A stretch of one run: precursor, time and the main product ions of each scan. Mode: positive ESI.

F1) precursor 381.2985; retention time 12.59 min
381.296: 100
379.296: 3
378.818: 5
378.790: 5
377.096: 3
359.245: 3
352.315: 3
341.190: 3
340.180: 4
339.192: 3
339.162: 3
337.257: 4
337.170: 4
336.180: 3
318.975: 4
306.269: 2
299.122: 3
273.091: 4
264.264: 5
250.176: 5
242.180: 3
218.160: 4
218.107: 3
201.116: 4
185.004: 4
174.113: 4
173.096: 4
172.115: 5
158.997: 3
158.960: 3
145.101: 4
132.988: 4
124.967: 5
116.051: 5
111.080: 4
105.076: 6

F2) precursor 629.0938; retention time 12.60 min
629.092: 100
627.402: 13
626.905: 8
626.592: 9
626.531: 7
626.433: 10
585.005: 7
571.372: 8
570.507: 7
495.331: 9
479.335: 7
439.148: 6
436.342: 7
405.211: 7
383.141: 8
380.862: 8
371.133: 8
350.305: 7
345.272: 8
339.150: 9
331.221: 9
327.296: 7
327.227: 7
312.289: 7
300.008: 9
293.116: 8
279.898: 8
254.190: 7
226.954: 11
216.924: 7
200.947: 16
99.041: 8

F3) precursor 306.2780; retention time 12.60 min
306.277: 100
304.284: 3
304.148: 2
303.247: 2
302.983: 2
287.224: 3
259.036: 4
241.972: 3
225.885: 4
220.101: 3
206.084: 3
205.090: 3
204.094: 2
147.105: 3

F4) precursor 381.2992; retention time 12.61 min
381.297: 100
379.360: 3
377.943: 4
367.283: 3
363.961: 3
357.200: 4
353.677: 5
342.188: 4
341.231: 3
339.223: 4
338.340: 4
323.222: 3
280.958: 3
271.318: 3
245.162: 4
234.045: 2
217.039: 4
215.125: 4
215.038: 4
204.099: 3
203.049: 3
199.036: 3
189.980: 4
187.002: 4
184.068: 3
181.947: 4
172.113: 4
167.041: 4
167.013: 5
164.148: 3
158.985: 3
158.965: 3
153.157: 3
127.112: 3
119.085: 4
107.966: 3

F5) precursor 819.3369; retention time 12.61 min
817.682: 7
816.694: 4
815.687: 8
443.123: 18
442.132: 26
441.132: 100
440.134: 28
439.132: 67
285.028: 5
185.078: 5
184.073: 41
172.115: 49
141.145: 6
140.143: 5
116.054: 13

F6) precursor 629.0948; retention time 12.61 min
629.092: 100
627.574: 11
627.058: 15
626.662: 14
626.554: 11
626.517: 12
626.444: 9
625.402: 10
621.432: 14
620.019: 10
615.478: 10
611.475: 10
587.478: 10
587.444: 12
584.424: 10
559.523: 11
503.314: 9
497.367: 10
495.340: 9
491.883: 10
489.326: 14
486.855: 14
475.288: 11
452.799: 12
443.128: 9
433.404: 10
403.326: 10
363.126: 13
343.226: 11
327.228: 11
312.324: 10
271.246: 13
249.158: 12
205.090: 12
173.079: 12
133.984: 10

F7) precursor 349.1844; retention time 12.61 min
349.182: 100
347.350: 3
347.257: 4
336.750: 6
329.240: 5
311.233: 12
308.289: 6
307.283: 6
306.274: 22
264.264: 5
226.954: 6
214.965: 5
168.002: 6
167.984: 4

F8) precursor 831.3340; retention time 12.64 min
829.677: 5
776.596: 5
652.598: 12
455.123: 4
443.125: 4
442.134: 5
441.130: 44
440.135: 21
439.133: 100
438.506: 4
285.028: 7
184.073: 23
173.119: 8
172.115: 30
146.982: 5
116.052: 19

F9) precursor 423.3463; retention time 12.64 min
423.341: 100
421.329: 11
421.206: 14
405.347: 9
383.274: 10
383.235: 10
369.177: 10
365.313: 11
363.296: 13
353.269: 10
349.285: 10
327.253: 14
300.287: 10
285.214: 12
283.287: 11
282.279: 32
270.227: 10
267.271: 11
254.177: 12
254.136: 12
239.179: 10
233.002: 12
228.016: 10
226.951: 9
216.927: 15
212.126: 10
193.161: 10
185.077: 10
184.890: 12
184.074: 20
180.950: 12
169.077: 13
136.021: 11
135.117: 23
135.086: 15
126.033: 10

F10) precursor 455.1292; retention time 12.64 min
455.126: 25
453.520: 26
453.428: 20
453.323: 22
453.287: 12
452.520: 45
452.435: 15
438.369: 12
436.346: 13
435.310: 18
429.299: 17
417.262: 12
417.188: 18
416.187: 35
415.235: 11
415.188: 100
412.224: 15
406.349: 13
397.157: 12
395.160: 15
381.149: 12
352.103: 22
287.028: 11
281.198: 10
261.096: 15
233.108: 16
217.153: 12
210.189: 11
201.108: 12
197.970: 11
186.148: 12
172.116: 26
164.155: 12
157.016: 15
118.051: 13
116.054: 37

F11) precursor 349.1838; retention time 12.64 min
349.183: 100
347.279: 7
347.224: 6
347.170: 6
343.278: 10
329.283: 6
318.744: 7
311.243: 8
309.223: 7
307.275: 10
306.274: 8
293.232: 7
284.247: 5
279.935: 8
271.239: 5
265.268: 4
219.116: 5
194.203: 7
164.145: 10
145.096: 8
137.130: 9

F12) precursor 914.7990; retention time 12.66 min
911.774: 5
878.751: 5
739.578: 5
525.580: 4
524.712: 5
524.603: 7
523.661: 5
523.599: 47
523.301: 5
522.595: 100
522.323: 5
522.282: 6
521.323: 5
513.974: 5
494.562: 16
493.312: 6
493.274: 5
492.231: 5
489.396: 5
481.875: 6
459.331: 5
451.178: 5
448.360: 9
447.351: 25
428.199: 6
427.392: 4
423.775: 6
373.022: 6
369.908: 7
312.919: 7
310.920: 5
283.284: 5
226.948: 8
222.966: 6
183.985: 5
172.121: 11

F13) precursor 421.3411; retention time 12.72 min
421.341: 100
419.324: 4
419.274: 6
404.342: 4
404.158: 5
401.227: 4
400.089: 9
383.079: 6
382.106: 5
381.352: 5
381.266: 4
353.082: 6
325.287: 5
318.027: 6
314.753: 6
310.322: 7
299.247: 5
286.045: 6
283.955: 4
254.249: 12
239.152: 7
233.187: 6
216.948: 4
198.133: 5
189.161: 6
188.119: 6
186.132: 5
185.139: 7
184.077: 5
178.977: 6
174.948: 4
150.038: 5
133.103: 4
116.051: 6
107.968: 6
107.081: 5

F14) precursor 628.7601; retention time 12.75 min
628.758: 100
626.896: 5
626.446: 5
626.328: 4
626.074: 5
625.900: 8
625.404: 5
625.353: 4
623.771: 4
609.720: 5
589.395: 4
585.016: 4
584.414: 5
584.299: 4
559.514: 5
501.245: 5
476.325: 5
467.321: 5
443.908: 4
426.311: 4
387.262: 4
371.245: 4
292.163: 4
291.867: 4
288.930: 5
263.240: 4
172.113: 4

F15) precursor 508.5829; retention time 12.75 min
508.582: 100
506.471: 3
506.176: 4
505.455: 4
503.395: 4
476.286: 4
469.362: 5
467.045: 3
466.349: 4
465.378: 4
465.219: 4
454.329: 4
450.059: 3
445.792: 4
442.244: 6
441.182: 3
439.286: 7
396.830: 5
393.981: 3
393.329: 4
381.340: 3
380.820: 4
342.195: 4
336.126: 5
329.186: 4
318.794: 5
310.046: 4
295.804: 4
265.975: 3
259.123: 6
256.300: 3
253.160: 4
243.278: 4
239.958: 5
218.110: 5
175.040: 3

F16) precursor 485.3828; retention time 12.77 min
485.379: 100
483.528: 7
483.471: 9
483.340: 6
483.217: 9
482.531: 12
482.478: 11
468.974: 7
467.420: 10
455.293: 7
447.316: 8
445.306: 9
443.262: 10
443.120: 16
441.111: 12
440.336: 8
438.778: 6
431.347: 9
423.153: 9
418.987: 7
377.309: 6
359.159: 9
354.861: 7
313.218: 11
309.309: 5
283.275: 9
243.942: 7
223.132: 11
220.220: 15
216.927: 4
209.010: 7
207.101: 10
188.136: 10
156.142: 12
135.001: 7

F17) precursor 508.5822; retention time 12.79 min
508.580: 100
506.555: 4
506.483: 6
506.451: 7
506.373: 5
506.314: 5
505.453: 5
500.527: 4
496.072: 5
492.527: 4
488.428: 4
465.198: 5
450.076: 4
448.334: 4
425.301: 5
414.782: 4
401.171: 5
381.324: 4
380.334: 4
374.966: 4
354.831: 4
347.246: 5
339.286: 4
318.009: 4
270.306: 4
258.150: 6
256.308: 4
246.129: 4
226.951: 6
199.109: 5
186.099: 5
177.126: 5
174.082: 5
172.108: 4
151.054: 4
102.069: 8

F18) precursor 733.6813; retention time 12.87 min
733.671: 9
731.971: 14
731.574: 21
730.978: 18
730.579: 17
730.472: 16
693.452: 10
594.415: 10
592.577: 14
591.555: 33
590.554: 35
589.556: 49
547.417: 9
530.354: 8
514.411: 9
510.869: 9
467.101: 11
464.901: 10
442.185: 10
397.341: 9
379.338: 42
379.302: 13
378.380: 9
378.332: 86
355.329: 11
331.888: 9
308.282: 8
260.906: 11
245.106: 8
217.103: 8
212.239: 10
184.072: 100
169.085: 9
133.979: 11
120.962: 8
116.051: 9

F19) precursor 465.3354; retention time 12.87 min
465.332: 100
463.409: 10
463.327: 7
463.289: 9
463.199: 12
462.035: 12
450.772: 7
449.847: 11
449.307: 12
437.049: 12
422.313: 8
422.092: 11
396.917: 10
396.314: 10
395.328: 13
394.893: 10
378.918: 10
348.107: 8
325.222: 7
262.113: 17
240.177: 12
200.948: 9
190.922: 15
184.887: 9
157.101: 9
151.151: 16
145.089: 11
133.103: 14
132.985: 13

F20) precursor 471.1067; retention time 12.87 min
471.104: 100
469.294: 14
469.077: 10
456.244: 9
452.210: 11
450.962: 10
430.272: 10
430.198: 12
430.041: 10
428.293: 13
397.162: 8
364.811: 13
360.192: 10
337.996: 11
336.917: 13
324.895: 11
313.204: 12
307.866: 16
286.034: 10
270.983: 9
270.015: 9
268.020: 8
265.971: 8
249.173: 10
244.984: 14
226.952: 12
200.951: 22
172.116: 61
159.185: 8
159.060: 11
157.096: 9
149.098: 13
128.141: 16
119.085: 11
117.050: 12
116.056: 48

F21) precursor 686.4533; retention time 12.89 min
686.448: 100
667.614: 6
658.221: 6
656.170: 5
644.461: 5
625.386: 6
624.933: 6
622.414: 8
617.538: 6
617.488: 7
610.166: 5
598.327: 7
595.463: 7
548.770: 8
543.505: 5
540.845: 5
516.191: 5
472.908: 6
464.905: 5
431.328: 6
430.915: 7
414.773: 6
389.242: 7
385.236: 5
336.848: 6
332.958: 5
331.268: 7
320.858: 6
298.930: 7
264.228: 6
235.136: 8
228.230: 6
217.103: 6
184.078: 7
156.988: 8

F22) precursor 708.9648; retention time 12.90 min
708.961: 28
706.711: 10
706.579: 22
705.576: 63
705.468: 10
674.770: 12
669.497: 13
652.591: 10
637.217: 14
574.893: 12
572.862: 12
566.530: 18
564.536: 11
563.546: 10
515.228: 10
507.797: 10
447.895: 12
447.297: 12
437.190: 14
436.849: 10
432.161: 12
416.871: 14
408.317: 15
384.133: 11
271.200: 11
240.007: 13
226.947: 19
211.092: 11
203.877: 14
186.107: 12
186.045: 13
185.077: 19
184.074: 100
158.962: 12
156.139: 12
150.127: 12

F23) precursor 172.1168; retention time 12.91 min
172.121: 100
157.081: 63
136.118: 57
135.110: 68
118.967: 51
116.053: 77

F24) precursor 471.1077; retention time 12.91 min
469.439: 7
469.357: 16
468.546: 8
468.508: 7
468.398: 8
436.324: 8
434.323: 11
433.164: 10
432.165: 36
431.164: 100
428.260: 7
427.301: 6
425.351: 7
383.339: 9
373.187: 7
347.145: 7
336.918: 14
334.245: 9
320.875: 6
287.034: 6
267.964: 9
265.958: 11
265.047: 8
260.951: 6
228.070: 6
227.075: 29
226.947: 6
224.150: 8
219.201: 8
200.951: 8
172.114: 35
166.155: 9
158.962: 8
147.110: 6
144.046: 9
116.051: 53

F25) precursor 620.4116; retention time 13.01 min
620.407: 100
618.717: 11
618.593: 19
618.293: 9
617.575: 13
617.480: 15
616.560: 10
558.016: 15
541.007: 18
540.005: 28
538.851: 8
496.329: 10
477.978: 28
475.995: 11
468.294: 8
467.807: 17
466.326: 9
455.982: 9
447.288: 12
413.973: 9
409.760: 8
409.271: 13
408.256: 12
380.739: 11
380.244: 25
363.914: 11
331.221: 8
306.202: 10
305.875: 17
287.182: 8
267.179: 10
247.830: 18
244.165: 11
233.173: 12
186.120: 13
136.110: 9

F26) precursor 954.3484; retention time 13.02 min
898.837: 11
871.095: 11
834.644: 14
820.503: 12
669.835: 12
667.499: 15
598.472: 12
597.265: 11
550.159: 14
549.160: 14
549.077: 13
548.165: 52
547.175: 39
546.167: 100
522.605: 16
516.900: 13
512.191: 12
490.782: 14
482.240: 24
473.101: 39
471.103: 79
420.023: 11
417.018: 12
370.929: 12
369.906: 15
362.924: 12
330.171: 11
289.250: 11
288.029: 11
272.972: 12
234.904: 11
234.041: 13
226.957: 16
210.099: 12
172.118: 18
158.145: 16

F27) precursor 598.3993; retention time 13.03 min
598.395: 100
596.593: 3
596.496: 2
596.416: 2
596.311: 6
595.977: 3
595.884: 3
595.488: 4
595.373: 2
594.573: 2
587.409: 3
584.344: 2
582.518: 3
577.567: 4
574.657: 2
564.943: 3
555.400: 2
515.227: 3
465.213: 5
464.900: 2
429.345: 2
389.272: 2
367.129: 2
295.265: 3
266.168: 3
264.269: 2
252.276: 2
241.090: 3
226.954: 3
175.136: 2
173.080: 3
172.113: 3
151.129: 2
136.111: 2
135.103: 3
104.103: 2

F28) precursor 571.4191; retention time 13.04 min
571.418: 100
569.429: 16
569.347: 9
568.593: 17
568.470: 8
568.429: 10
568.394: 9
555.456: 9
529.459: 8
529.207: 10
529.042: 11
522.594: 12
503.409: 9
485.221: 8
472.310: 9
428.795: 10
427.107: 12
352.893: 10
337.176: 9
336.128: 9
301.270: 9
287.240: 10
286.279: 9
285.270: 10
283.270: 10
269.220: 8
267.261: 19
216.923: 12
210.116: 15
201.853: 9
191.070: 10
173.083: 8
159.080: 8
153.051: 8
150.130: 9
109.096: 10

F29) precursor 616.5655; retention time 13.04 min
616.565: 92
614.503: 21
614.447: 27
613.482: 14
613.315: 13
602.402: 18
575.645: 13
557.159: 23
556.408: 14
506.257: 13
505.328: 27
489.236: 15
466.300: 17
457.314: 16
449.273: 13
427.798: 14
373.325: 16
371.270: 14
364.176: 14
357.270: 14
357.059: 13
347.223: 13
330.245: 35
329.242: 100
318.064: 15
309.288: 14
295.063: 20
279.188: 14
233.174: 27
206.014: 14
197.114: 13
196.143: 14
195.806: 14
173.076: 20
116.057: 15
108.086: 13

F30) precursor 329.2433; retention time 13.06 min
329.242: 100
327.381: 7
327.226: 6
327.129: 9
308.896: 4
304.282: 9
303.280: 8
290.254: 10
289.244: 13
288.232: 6
286.284: 25
285.281: 7
281.197: 10
268.264: 16
267.267: 7
263.946: 4
262.138: 5
261.122: 19
227.196: 6
187.183: 6
179.178: 7
171.135: 8
146.102: 7
138.136: 9
137.095: 7
119.084: 10

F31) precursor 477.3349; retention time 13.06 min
477.332: 100
475.381: 5
475.321: 27
475.259: 5
475.203: 4
475.098: 11
474.336: 5
463.407: 4
459.346: 4
457.296: 5
445.265: 6
442.338: 6
441.306: 6
439.284: 4
437.259: 5
435.370: 9
435.337: 4
434.338: 4
431.051: 4
417.292: 4
407.190: 5
365.163: 5
357.063: 4
338.181: 4
337.256: 4
285.172: 6
279.274: 5
270.973: 4
261.227: 5
217.101: 7
215.104: 6
174.079: 5
173.080: 6
171.117: 7
161.817: 4
153.894: 4

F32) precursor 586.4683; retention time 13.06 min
586.462: 100
584.272: 9
584.132: 11
583.560: 14
571.689: 11
568.495: 9
561.159: 10
554.870: 13
554.363: 23
553.375: 13
548.414: 9
527.395: 12
483.420: 9
480.353: 10
459.316: 9
426.362: 9
332.220: 9
329.234: 11
316.218: 15
306.167: 10
299.135: 9
285.299: 9
284.294: 81
268.293: 12
251.117: 11
244.162: 10
212.125: 9
200.168: 9
185.044: 9
181.085: 13
173.076: 18
172.107: 9
166.055: 10
158.967: 9
156.139: 9
150.127: 47

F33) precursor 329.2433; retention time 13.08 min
329.241: 100
327.348: 8
327.222: 5
290.880: 7
289.256: 6
286.300: 13
285.273: 11
271.236: 11
270.288: 6
269.265: 11
268.270: 9
267.270: 9
261.124: 17
216.191: 13
187.120: 7
90.980: 9

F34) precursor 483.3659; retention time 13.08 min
483.361: 100
481.802: 12
481.505: 9
481.462: 8
481.351: 18
481.099: 8
480.457: 16
480.347: 9
480.288: 11
463.433: 10
463.321: 9
445.349: 9
441.144: 9
440.294: 8
421.346: 9
416.849: 10
391.179: 8
350.203: 12
328.311: 9
327.287: 8
285.122: 8
269.219: 8
264.088: 10
247.203: 11
226.947: 11
216.191: 8
213.019: 11
210.113: 12
206.085: 11
201.124: 9
200.952: 12
191.179: 10
173.124: 11
172.111: 9
133.974: 9
130.152: 8

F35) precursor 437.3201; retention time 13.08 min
437.314: 100
435.804: 6
435.374: 5
435.320: 10
435.218: 4
435.160: 9
434.371: 6
421.335: 6
419.409: 6
398.312: 5
379.289: 5
360.318: 6
334.229: 4
332.283: 5
329.278: 8
326.186: 5
311.308: 6
310.309: 12
309.204: 6
284.121: 7
282.888: 5
270.969: 6
267.179: 6
250.103: 5
243.127: 5
241.195: 5
239.156: 9
227.139: 6
221.182: 6
219.215: 5
187.148: 7
185.098: 5
184.895: 6
173.077: 6
143.084: 5
128.013: 5

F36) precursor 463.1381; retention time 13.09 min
463.132: 11
461.385: 26
461.333: 100
461.279: 16
460.375: 10
460.325: 17
438.300: 11
438.112: 12
424.289: 16
421.345: 11
421.311: 13
420.102: 15
405.341: 10
401.344: 14
393.335: 14
378.296: 12
377.289: 19
351.787: 20
329.241: 10
326.884: 10
321.170: 10
318.004: 15
311.316: 9
310.310: 14
261.040: 10
258.993: 12
249.257: 12
227.078: 36
209.101: 12
200.946: 10
172.119: 17
158.979: 11
150.122: 18
123.125: 15

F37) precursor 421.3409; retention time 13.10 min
421.339: 100
419.382: 6
419.209: 11
418.349: 5
403.320: 8
397.827: 7
393.346: 7
391.355: 6
382.956: 6
380.246: 7
379.281: 6
377.210: 11
364.262: 7
363.302: 7
362.339: 6
361.290: 6
355.261: 12
354.937: 6
336.299: 6
323.274: 6
297.104: 7
297.069: 7
258.087: 8
255.215: 8
239.140: 8
228.147: 6
226.950: 7
217.190: 7
216.919: 7
185.130: 7
183.118: 8
174.988: 7
172.110: 6
163.146: 8
106.069: 7
97.099: 8

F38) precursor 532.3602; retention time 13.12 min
532.353: 100
530.547: 6
530.456: 10
530.358: 10
530.277: 6
529.879: 10
529.420: 10
521.851: 8
521.369: 6
515.257: 6
494.340: 7
493.329: 15
491.321: 13
490.340: 6
489.393: 6
489.358: 6
477.321: 6
475.289: 7
471.240: 6
470.951: 8
465.212: 10
455.281: 6
453.910: 7
414.296: 6
360.186: 6
344.246: 5
293.206: 6
227.955: 7
226.954: 6
200.946: 5
175.117: 6
167.991: 7
135.003: 9
123.118: 6

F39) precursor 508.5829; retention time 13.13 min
508.577: 100
507.068: 3
506.553: 4
506.468: 7
506.333: 2
505.429: 4
505.360: 2
492.528: 2
471.305: 2
469.359: 2
469.316: 2
467.360: 3
466.156: 3
462.794: 3
373.712: 2
362.028: 2
344.202: 3
338.342: 3
303.813: 3
284.342: 2
270.313: 2
268.263: 3
258.090: 2
257.918: 2
257.311: 2
254.252: 3
238.089: 2
175.109: 3
173.109: 5
172.113: 5
166.090: 2
155.088: 2
135.007: 3

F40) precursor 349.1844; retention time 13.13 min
349.180: 100
347.336: 3
347.162: 3
337.153: 4
333.203: 3
309.854: 2
309.725: 2
309.228: 2
303.231: 3
282.275: 2
251.120: 2
241.912: 3
213.126: 3
150.125: 3
124.998: 4

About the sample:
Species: Streptococcus sobrinus
Acquired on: maXis
Sample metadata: material: biofilm extract
Dataset: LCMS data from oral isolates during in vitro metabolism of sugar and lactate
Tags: oral bacteria
Repository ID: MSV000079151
